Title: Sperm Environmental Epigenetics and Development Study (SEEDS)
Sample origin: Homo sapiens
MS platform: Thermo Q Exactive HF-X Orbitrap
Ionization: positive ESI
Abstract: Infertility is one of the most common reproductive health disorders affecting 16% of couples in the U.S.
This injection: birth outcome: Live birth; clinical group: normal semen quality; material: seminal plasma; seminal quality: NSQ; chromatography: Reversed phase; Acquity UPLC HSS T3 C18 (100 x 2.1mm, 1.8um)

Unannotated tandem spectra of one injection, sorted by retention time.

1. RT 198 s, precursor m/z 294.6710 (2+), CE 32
[
#1 55.055 90
#2 72.081 1000
#3 84.081 130
#4 86.096 49
#5 129.102 356
#6 200.126 54
#7 228.125 94
#8 230.139 47
#9 239.150 154
#10 240.134 133
#11 246.134 50
#12 258.133 79
#13 276.144 259
#14 294.670 105
#15 355.161 78
#16 361.207 62
#17 471.255 74
#18 472.242 120
#19 489.267 98
]

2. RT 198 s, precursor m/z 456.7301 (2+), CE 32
[
#1 70.065 48
#2 74.060 129
#3 84.044 89
#4 86.097 65
#5 101.071 39
#6 102.055 54
#7 110.071 606
#8 112.088 55
#9 140.070 58
#10 156.077 689
#11 157.080 34
#12 168.066 36
#13 185.094 37
#14 203.102 135
#15 231.097 76
#16 286.147 34
#17 341.684 84
#18 433.726 40
#19 434.220 31
#20 434.719 30
#21 447.725 44
#22 448.223 38
#23 456.730 1000
#24 516.240 59
#25 644.298 61
#26 682.361 45
#27 729.392 66
#28 757.386 100
]

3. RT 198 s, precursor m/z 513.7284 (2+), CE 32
[
#1 71.069 219
#2 84.045 235
#3 84.081 654
#4 101.071 165
#5 105.066 156
#6 110.072 868
#7 111.075 136
#8 129.102 908
#9 130.106 135
#10 157.098 196
#11 173.093 151
#12 185.092 152
#13 195.089 137
#14 218.150 107
#15 221.103 105
#16 261.157 108
#17 284.123 113
#18 447.209 165
#19 482.726 197
#20 483.227 141
#21 491.733 1000
#22 492.235 358
#23 506.912 291
#24 507.243 288
#25 507.571 122
#26 676.819 173
#27 720.330 493
#28 720.830 129
]

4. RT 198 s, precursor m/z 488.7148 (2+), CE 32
[
#1 72.081 161
#2 84.044 321
#3 84.081 455
#4 86.096 100
#5 101.071 158
#6 102.055 199
#7 104.052 119
#8 110.071 304
#9 113.070 87
#10 124.040 125
#11 129.102 1000
#12 130.050 275
#13 141.066 250
#14 147.077 87
#15 159.077 348
#16 187.072 414
#17 200.142 83
#18 239.150 206
#19 240.134 249
#20 262.139 270
#21 272.128 78
#22 316.117 79
#23 355.157 92
#24 373.170 155
#25 424.193 114
#26 488.711 345
#27 552.210 85
#28 661.320 284
]

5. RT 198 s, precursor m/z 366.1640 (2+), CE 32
[
#1 66.506 146
#2 70.066 248
#3 72.081 361
#4 80.798 136
#5 84.045 362
#6 84.081 809
#7 86.096 225
#8 88.039 232
#9 96.044 244
#10 98.061 232
#11 100.039 357
#12 101.071 194
#13 110.072 263
#14 129.103 1000
#15 134.044 182
#16 138.055 451
#17 142.050 894
#18 155.082 319
#19 157.097 178
#20 199.070 274
#21 239.151 192
#22 240.135 284
#23 252.136 157
#24 254.997 145
#25 262.141 296
#26 344.176 315
#27 373.175 153
#28 546.296 234
]

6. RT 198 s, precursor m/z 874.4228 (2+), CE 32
[
#1 129.102 91
#2 157.098 25
#3 167.092 28
#4 185.093 25
#5 187.144 190
#6 195.088 58
#7 215.139 25
#8 226.121 25
#9 261.154 42
#10 288.146 23
#11 295.137 24
#12 331.122 25
#13 372.186 32
#14 390.199 27
#15 428.178 49
#16 518.297 23
#17 712.372 31
#18 758.348 51
#19 758.845 59
#20 767.357 347
#21 767.847 177
#22 768.350 37
#23 865.406 48
#24 865.903 67
#25 866.383 35
#26 874.413 1000
#27 1533.665 43
#28 1534.672 32
]

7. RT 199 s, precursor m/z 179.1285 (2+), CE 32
[
#1 56.965 89
#2 70.065 101
#3 72.937 260
#4 74.953 190
#5 84.960 1000
#6 86.096 211
#7 88.933 88
#8 88.969 132
#9 89.940 72
#10 90.948 317
#11 100.932 94
#12 102.970 110
#13 104.964 401
#14 104.985 97
#15 115.007 133
#16 116.963 84
#17 118.943 517
#18 122.974 80
#19 129.102 94
#20 132.959 375
#21 132.979 122
#22 133.017 388
#23 136.953 234
#24 146.938 100
#25 147.967 81
#26 150.969 198
#27 161.012 912
#28 164.948 105
]

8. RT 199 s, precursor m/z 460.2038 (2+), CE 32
[
#1 72.081 355
#2 81.087 95
#3 84.044 792
#4 84.081 452
#5 94.495 94
#6 101.071 223
#7 102.055 710
#8 110.071 274
#9 129.102 1000
#10 130.050 335
#11 134.046 179
#12 181.062 90
#13 203.880 206
#14 226.120 118
#15 231.098 100
#16 239.151 176
#17 240.135 384
#18 259.093 361
#19 262.140 434
#20 355.159 442
#21 372.189 154
#22 373.174 319
#23 373.811 161
#24 378.166 132
#25 390.195 167
#26 451.686 144
#27 556.845 101
#28 661.318 305
]

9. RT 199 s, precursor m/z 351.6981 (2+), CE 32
[
#1 70.065 98
#2 84.044 219
#3 86.096 107
#4 102.055 111
#5 112.087 70
#6 115.087 41
#7 166.114 68
#8 175.119 56
#9 195.076 26
#10 222.656 103
#11 230.635 59
#12 241.081 27
#13 256.626 30
#14 286.151 98
#15 286.646 78
#16 287.179 109
#17 287.678 26
#18 288.203 35
#19 290.167 23
#20 295.156 414
#21 295.658 102
#22 313.169 74
#23 313.667 33
#24 334.181 25
#25 342.693 102
#26 343.187 107
#27 343.684 23
#28 351.698 1000
]

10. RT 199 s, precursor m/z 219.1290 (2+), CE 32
[
#1 70.065 587
#2 84.959 45
#3 86.096 1000
#4 96.267 54
#5 100.923 49
#6 110.071 775
#7 154.844 52
#8 156.991 81
#9 166.061 195
#10 172.029 60
#11 178.134 57
#12 187.003 183
#13 187.108 761
#14 188.970 192
#15 190.996 88
#16 192.962 71
#17 196.127 125
#18 205.011 543
#19 206.979 341
#20 223.156 81
#21 234.124 115
#22 235.121 289
#23 251.151 181
#24 288.146 229
#25 302.759 59
#26 306.157 254
#27 324.164 286
]

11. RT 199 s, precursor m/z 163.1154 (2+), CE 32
[
#1 55.935 188
#2 70.942 42
#3 71.929 174
#4 72.937 157
#5 73.945 41
#6 84.044 76
#7 84.081 125
#8 84.960 561
#9 86.097 83
#10 86.973 46
#11 89.940 91
#12 90.948 122
#13 102.969 141
#14 105.935 1000
#15 107.951 46
#16 117.933 70
#17 118.942 62
#18 123.945 296
#19 129.102 206
#20 130.964 47
#21 149.961 194
#22 167.972 50
]

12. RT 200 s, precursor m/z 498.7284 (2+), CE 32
[
#1 84.045 283
#2 84.081 187
#3 86.096 471
#4 87.055 112
#5 88.039 280
#6 101.071 176
#7 106.051 56
#8 110.071 1000
#9 129.102 304
#10 155.119 112
#11 156.077 234
#12 183.114 101
#13 187.145 289
#14 195.085 76
#15 200.140 563
#16 228.135 143
#17 241.082 136
#18 243.110 69
#19 249.101 61
#20 259.091 52
#21 267.111 70
#22 444.459 65
#23 444.709 124
#24 527.229 53
#25 592.268 112
#26 592.615 62
#27 592.945 51
#28 769.319 137
]

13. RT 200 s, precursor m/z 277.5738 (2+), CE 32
[
#1 70.065 1000
#2 84.044 563
#3 86.096 219
#4 102.055 132
#5 112.087 661
#6 115.086 172
#7 130.050 68
#8 154.061 68
#9 157.108 166
#10 191.082 123
#11 192.107 70
#12 198.628 130
#13 209.093 100
#14 218.871 102
#15 219.079 68
#16 221.630 796
#17 225.646 160
#18 233.624 130
#19 235.171 77
#20 241.083 106
#21 248.645 216
#22 254.572 163
#23 254.632 74
#24 261.088 390
#25 263.148 956
#26 263.649 329
#27 277.575 262
#28 414.207 409
]

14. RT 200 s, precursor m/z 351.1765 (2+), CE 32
[
#1 70.065 197
#2 84.044 455
#3 86.097 196
#4 102.055 248
#5 112.087 141
#6 115.087 85
#7 129.066 42
#8 166.114 150
#9 175.119 114
#10 195.076 48
#11 213.084 45
#12 222.656 235
#13 230.635 139
#14 241.081 58
#15 256.627 56
#16 271.179 45
#17 277.638 48
#18 286.151 243
#19 286.643 155
#20 287.177 266
#21 288.203 77
#22 290.167 52
#23 295.156 1000
#24 313.169 188
#25 334.180 48
#26 342.693 264
#27 343.185 188
#28 427.276 47
]

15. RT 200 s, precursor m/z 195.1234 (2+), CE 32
[
#1 69.070 70
#2 84.044 281
#3 84.081 285
#4 86.096 636
#5 106.573 50
#6 129.102 1000
#7 130.104 59
#8 163.115 90
#9 222.124 64
#10 240.135 147
#11 257.159 50
]

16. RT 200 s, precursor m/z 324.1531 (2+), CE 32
[
#1 55.193 60
#2 70.066 190
#3 72.081 338
#4 84.045 194
#5 88.039 224
#6 102.055 209
#7 112.087 79
#8 120.081 94
#9 127.087 183
#10 130.050 150
#11 142.088 173
#12 148.062 74
#13 169.099 65
#14 187.108 1000
#15 187.143 61
#16 215.102 91
#17 222.044 80
#18 234.365 62
#19 241.131 121
#20 259.093 112
#21 304.161 77
#22 415.195 166
#23 416.180 73
#24 433.205 809
#25 434.207 97
#26 443.384 70
]

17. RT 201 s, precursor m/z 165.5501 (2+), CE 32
[
#1 120.081 1000
]

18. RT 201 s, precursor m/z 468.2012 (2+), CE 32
[
#1 70.065 267
#2 72.080 306
#3 84.045 293
#4 84.081 312
#5 101.071 173
#6 102.055 219
#7 110.072 974
#8 118.050 174
#9 120.081 208
#10 129.102 764
#11 136.076 161
#12 147.077 179
#13 156.079 184
#14 183.077 218
#15 240.135 222
#16 247.093 662
#17 251.151 163
#18 259.056 206
#19 262.139 316
#20 269.163 1000
#21 275.087 304
#22 319.151 154
#23 337.162 310
#24 373.170 167
#25 390.203 181
#26 431.191 158
#27 496.125 211
#28 661.311 393
]

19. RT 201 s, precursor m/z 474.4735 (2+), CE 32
[
#1 70.065 832
#2 74.060 78
#3 84.044 131
#4 84.081 197
#5 86.097 163
#6 101.071 221
#7 105.066 96
#8 110.071 379
#9 120.082 115
#10 129.102 271
#11 157.099 75
#12 166.058 74
#13 187.144 1000
#14 188.071 113
#15 188.148 124
#16 195.089 82
#17 210.051 206
#18 215.137 142
#19 216.096 99
#20 260.159 75
#21 420.934 78
#22 421.203 75
#23 460.215 98
#24 555.246 72
#25 560.923 330
#26 561.253 175
#27 561.583 95
#28 792.854 75
]

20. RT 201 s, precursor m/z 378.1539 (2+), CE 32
[
#1 57.837 357
#2 70.065 675
#3 77.848 469
#4 110.072 625
#5 112.087 902
#6 120.080 1000
#7 164.408 529
#8 164.440 407
#9 166.088 596
#10 195.293 460
#11 216.539 448
#12 222.054 374
#13 239.856 420
#14 255.193 374
#15 304.113 423
#16 369.651 985
#17 607.779 487
]

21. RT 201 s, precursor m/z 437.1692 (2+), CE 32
[
#1 65.909 81
#2 70.065 641
#3 84.080 209
#4 86.097 154
#5 101.071 217
#6 105.066 98
#7 110.072 267
#8 129.102 295
#9 137.992 82
#10 185.090 156
#11 187.143 1000
#12 215.513 124
#13 302.818 118
#14 384.185 112
#15 447.753 93
#16 511.910 414
]

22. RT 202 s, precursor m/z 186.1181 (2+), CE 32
[
#1 84.044 523
#2 84.080 196
#3 86.097 350
#4 96.044 55
#5 97.029 59
#6 98.060 76
#7 106.573 56
#8 124.038 50
#9 126.055 1000
#10 129.102 509
#11 138.054 283
#12 140.071 74
#13 144.065 326
#14 168.065 67
#15 171.998 75
#16 172.992 144
#17 302.765 41
#18 333.964 50
]

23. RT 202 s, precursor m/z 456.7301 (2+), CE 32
[
#1 110.072 162
#2 120.080 1000
#3 162.049 155
#4 166.087 168
#5 210.049 869
#6 245.084 324
#7 263.097 163
#8 291.046 663
#9 302.779 198
#10 309.093 461
#11 392.116 173
#12 438.113 274
#13 456.730 280
]

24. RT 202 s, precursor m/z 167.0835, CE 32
[
#1 120.081 143
#2 121.084 1000
]

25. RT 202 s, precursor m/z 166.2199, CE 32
[
#1 120.081 1000
]

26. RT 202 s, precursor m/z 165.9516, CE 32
[
#1 120.081 1000
]

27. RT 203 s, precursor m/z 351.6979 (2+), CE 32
[
#1 70.065 99
#2 84.044 209
#3 84.080 29
#4 86.097 89
#5 102.055 106
#6 110.072 37
#7 112.087 60
#8 120.081 39
#9 164.923 84
#10 166.085 33
#11 166.114 41
#12 175.117 39
#13 222.045 73
#14 222.655 77
#15 230.634 46
#16 240.053 39
#17 256.628 48
#18 286.151 101
#19 286.646 67
#20 287.177 97
#21 288.204 42
#22 295.156 394
#23 295.653 117
#24 313.167 78
#25 336.931 30
#26 342.692 119
#27 343.187 71
#28 351.698 1000
]

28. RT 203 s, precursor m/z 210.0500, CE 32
[
#1 117.988 8
#2 210.050 1000
]

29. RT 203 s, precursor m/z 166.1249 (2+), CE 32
[
#1 120.081 1000
]

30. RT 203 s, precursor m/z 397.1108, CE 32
[
#1 210.050 1000
]

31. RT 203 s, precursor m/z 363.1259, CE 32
[
#1 84.081 7
#2 90.775 11
#3 231.084 46
#4 363.126 1000
]

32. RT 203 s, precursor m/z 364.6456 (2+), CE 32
[
#1 69.070 42
#2 84.045 41
#3 84.080 57
#4 86.096 325
#5 88.039 171
#6 110.071 421
#7 120.081 63
#8 129.103 59
#9 141.102 103
#10 156.076 47
#11 156.103 101
#12 166.087 51
#13 183.113 61
#14 201.081 42
#15 201.123 1000
#16 202.125 52
#17 229.119 74
#18 253.093 67
#19 271.104 201
#20 483.149 46
#21 500.173 232
#22 501.176 42
]

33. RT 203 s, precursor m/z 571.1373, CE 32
[
#1 112.929 70
#2 121.930 45
#3 139.940 86
#4 141.054 224
#5 142.063 154
#6 167.936 249
#7 182.924 59
#8 183.931 86
#9 210.050 83
#10 215.000 55
#11 244.005 131
#12 259.998 119
#13 267.146 47
#14 274.983 55
#15 277.088 51
#16 278.091 49
#17 362.069 788
#18 362.166 50
#19 406.127 44
#20 407.067 1000
#21 424.152 61
]

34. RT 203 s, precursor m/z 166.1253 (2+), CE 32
[
#1 120.081 1000
#2 121.084 57
]

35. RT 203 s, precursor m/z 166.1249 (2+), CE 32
[
#1 120.081 1000
]

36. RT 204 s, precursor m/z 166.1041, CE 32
[
#1 120.081 1000
]

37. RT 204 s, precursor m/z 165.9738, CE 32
[
#1 120.081 1000
]

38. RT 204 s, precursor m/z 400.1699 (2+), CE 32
[
#1 70.065 1000
#2 87.055 118
#3 88.040 193
#4 98.024 110
#5 112.087 69
#6 113.071 89
#7 116.070 570
#8 123.055 49
#9 140.035 123
#10 141.066 88
#11 157.061 50
#12 196.062 81
#13 212.063 49
#14 255.109 66
#15 291.110 57
#16 312.625 64
#17 321.138 45
#18 348.142 74
#19 348.643 53
#20 369.155 58
#21 377.654 53
#22 386.212 96
#23 501.238 128
#24 581.210 98
#25 624.220 43
#26 625.249 44
#27 640.259 46
#28 641.264 50
]

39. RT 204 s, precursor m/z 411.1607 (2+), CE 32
[
#1 70.065 69
#2 340.639 134
#3 386.213 43
#4 389.166 1000
#5 389.667 296
]

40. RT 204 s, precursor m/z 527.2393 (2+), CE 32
[
#1 84.045 67
#2 86.096 426
#3 87.055 198
#4 88.039 345
#5 110.072 389
#6 141.103 109
#7 155.117 208
#8 183.113 229
#9 200.140 1000
#10 201.143 79
#11 211.108 95
#12 213.098 309
#13 221.104 71
#14 226.082 68
#15 228.135 320
#16 324.136 79
#17 413.671 61
#18 452.187 74
#19 470.222 65
#20 518.724 77
#21 527.240 115
#22 584.248 103
#23 695.272 62
#24 712.296 86
#25 809.324 59
#26 826.346 348
#27 827.349 118
#28 949.404 77
]

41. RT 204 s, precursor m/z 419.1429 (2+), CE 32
[
#1 70.065 233
#2 140.082 77
#3 152.997 78
#4 195.077 162
#5 251.037 91
#6 254.125 523
#7 267.038 173
#8 268.027 82
#9 269.046 107
#10 273.593 86
#11 282.104 246
#12 282.598 127
#13 309.602 87
#14 310.082 426
#15 318.604 105
#16 336.101 84
#17 339.616 150
#18 340.113 82
#19 348.622 98
#20 366.623 83
#21 370.616 138
#22 375.626 77
#23 388.142 730
#24 388.642 304
#25 397.149 1000
#26 397.651 267
#27 407.100 74
#28 419.146 303
]

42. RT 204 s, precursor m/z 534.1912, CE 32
[
#1 56.965 48
#2 176.038 47
#3 204.033 145
#4 210.048 54
#5 222.044 430
#6 240.054 85
#7 369.112 1000
]

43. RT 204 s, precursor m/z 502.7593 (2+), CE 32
[
#1 70.065 45
#2 74.060 23
#3 84.044 21
#4 86.096 30
#5 98.060 26
#6 102.055 28
#7 110.071 26
#8 112.087 22
#9 115.087 24
#10 116.071 95
#11 133.061 23
#12 143.082 59
#13 161.092 51
#14 171.076 33
#15 189.086 39
#16 210.050 78
#17 271.163 23
#18 279.677 27
#19 335.686 39
#20 344.197 17
#21 380.187 36
#22 389.195 34
#23 445.737 90
#24 458.253 46
#25 458.754 25
#26 494.246 387
#27 494.746 147
#28 502.759 1000
]

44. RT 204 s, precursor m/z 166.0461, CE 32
[
#1 120.081 1000
]

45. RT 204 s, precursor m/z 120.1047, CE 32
[
#1 91.054 96
#2 93.070 277
#3 103.054 1000
]

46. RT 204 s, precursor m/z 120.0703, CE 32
[
#1 91.054 74
#2 93.070 241
#3 103.054 1000
]

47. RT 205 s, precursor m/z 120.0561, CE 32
[
#1 91.054 76
#2 93.070 290
#3 103.054 1000
]

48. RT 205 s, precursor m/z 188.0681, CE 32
[
#1 188.068 1000
]

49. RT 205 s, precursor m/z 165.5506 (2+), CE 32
[
#1 120.081 1000
]

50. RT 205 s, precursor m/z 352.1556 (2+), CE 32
[
#1 70.066 79
#2 84.045 328
#3 84.081 332
#4 86.097 94
#5 102.055 259
#6 110.071 653
#7 119.050 83
#8 129.103 185
#9 136.076 758
#10 148.060 103
#11 162.092 225
#12 178.063 93
#13 195.088 145
#14 220.119 120
#15 221.104 90
#16 222.657 70
#17 248.633 144
#18 256.634 124
#19 265.640 92
#20 286.649 69
#21 287.180 78
#22 295.157 233
#23 295.666 80
#24 321.156 80
#25 321.645 83
#26 330.160 1000
#27 330.662 332
#28 496.254 109
]

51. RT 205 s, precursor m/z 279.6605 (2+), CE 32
[
#1 70.065 274
#2 84.081 43
#3 104.107 72
#4 110.071 215
#5 113.071 45
#6 120.081 1000
#7 121.085 61
#8 149.024 240
#9 156.593 84
#10 175.120 66
#11 206.127 403
#12 206.627 58
#13 220.094 44
#14 221.019 127
#15 234.115 42
#16 235.119 43
#17 238.015 73
#18 239.076 41
#19 245.078 52
#20 248.900 68
#21 250.755 94
#22 254.127 58
#23 274.188 86
#24 279.661 260
#25 294.168 63
#26 312.177 102
#27 411.246 228
#28 412.258 59
]
